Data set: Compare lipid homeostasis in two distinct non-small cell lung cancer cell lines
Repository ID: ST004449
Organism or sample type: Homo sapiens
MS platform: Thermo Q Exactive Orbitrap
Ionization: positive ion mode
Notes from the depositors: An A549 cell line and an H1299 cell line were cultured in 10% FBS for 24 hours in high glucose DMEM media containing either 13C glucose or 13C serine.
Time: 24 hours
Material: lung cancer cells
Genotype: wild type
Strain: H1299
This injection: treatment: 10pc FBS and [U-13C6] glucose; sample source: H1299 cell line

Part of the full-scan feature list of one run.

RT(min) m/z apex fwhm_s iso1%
14.98 601.600 2.1e6 6 -
14.98 620.522 1.9e6 7 37
14.98 584.543 1.8e6 6 -
14.98 628.549 1.3e6 6 -
14.98 800.654 1.0e6 18 48
14.98 631.559 9.7e5 6 -
14.98 630.544 6.5e5 5 36
14.98 609.577 4.9e5 5 -
14.99 617.512 1.6e6 6 44
14.99 652.633 8.8e5 5 -
14.99 838.631 5.7e5 9 -
14.99 780.672 3.6e5 8 -
15.00 646.613 1.7e6 5 42
15.00 651.630 7.2e5 5 -
15.00 786.639 3.6e5 16 -
15.01 839.701 6.3e5 8 48
15.02 728.640 2.5e6 6 -
15.02 729.645 2.1e6 6 49
15.02 794.642 5.3e5 7 -
15.02 653.637 3.2e5 5 -
15.05 889.845 2.5e6 37 -
15.05 857.714 1.4e6 8 -
15.05 785.616 3.5e5 12 -
15.06 856.710 1.4e6 8 -
15.06 858.717 1.3e6 8 -
15.06 852.697 1.3e6 8 81
15.06 855.707 1.2e6 8 -
15.06 782.606 1.2e6 11 55
15.06 885.832 7.2e5 29 -
15.06 863.734 6.5e5 8 55
15.07 766.692 1.4e6 13 58
15.07 882.761 9.9e5 29 37
15.07 789.685 8.0e5 8 52
15.07 864.646 4.5e5 9 56
15.07 686.572 3.2e5 6 -
15.08 859.721 1.3e6 8 79
15.08 618.545 4.3e5 6 -
15.09 824.617 2.8e6 6 52
15.09 661.617 9.4e5 23 23
15.09 884.829 5.2e5 34 -
15.09 846.599 3.8e5 5 50
15.10 647.572 1.3e6 5 49
15.10 788.653 3.2e5 9 -
15.11 659.611 8.1e5 6 -
15.11 659.642 7.3e5 7 -
15.11 644.562 6.6e5 6 40
15.11 667.670 5.2e5 6 51
15.11 794.606 4.0e5 7 48
15.12 654.597 1.7e6 6 -
15.12 645.595 1.3e6 7 -
15.12 772.666 1.0e6 10 -
15.12 773.671 1.0e6 7 59
15.12 661.648 6.4e5 6 68
15.12 665.662 6.3e5 6 58
15.12 676.532 4.5e5 6 56
15.12 910.851 4.2e5 83 88
15.12 653.622 3.3e6 7 58
15.12 651.616 3.0e6 7 -
15.12 649.609 2.1e6 7 -
15.12 663.655 6.2e5 7 -
15.12 637.570 4.4e5 5 -
15.13 652.619 2.2e6 6 -
15.13 650.612 1.7e6 7 -
15.13 657.635 1.6e6 6 47
15.13 888.842 1.6e6 36 -
15.13 647.602 1.3e6 7 -
15.13 648.606 1.2e6 6 -
15.13 646.599 1.0e6 7 -
15.13 648.544 7.6e5 6 43
15.13 612.566 5.5e5 5 -
15.13 624.607 4.5e5 5 -
15.13 664.659 4.5e5 6 -
15.13 565.519 4.4e5 16 41
15.13 621.546 3.7e5 6 48
15.13 654.565 3.3e5 7 -
15.14 608.551 2.9e6 6 33
15.14 815.701 2.3e6 6 50
15.14 618.585 1.9e6 7 59
15.14 646.537 1.8e6 7 40
15.14 616.579 1.7e6 6 -
15.14 887.839 1.5e6 31 -
15.14 620.593 1.4e6 7 45
15.14 617.582 1.2e6 6 -
15.14 614.572 1.1e6 7 -
15.14 624.555 6.3e5 7 41
15.14 927.822 4.7e5 36 -
15.14 657.575 3.8e5 6 -
15.15 643.527 1.2e6 6 36
15.15 854.646 9.5e5 6 75
15.15 615.576 9.0e5 6 -
15.15 658.578 5.9e5 7 45
15.15 656.572 4.7e5 5 -
15.15 884.767 4.0e5 30 50
15.16 613.569 6.1e5 6 -
15.16 611.561 5.1e5 7 -
15.16 872.615 5.0e5 6 55
15.16 740.640 4.5e5 32 73
15.16 805.697 4.4e5 6 -
15.16 977.770 3.3e5 6 -
15.16 916.680 3.2e5 6 -
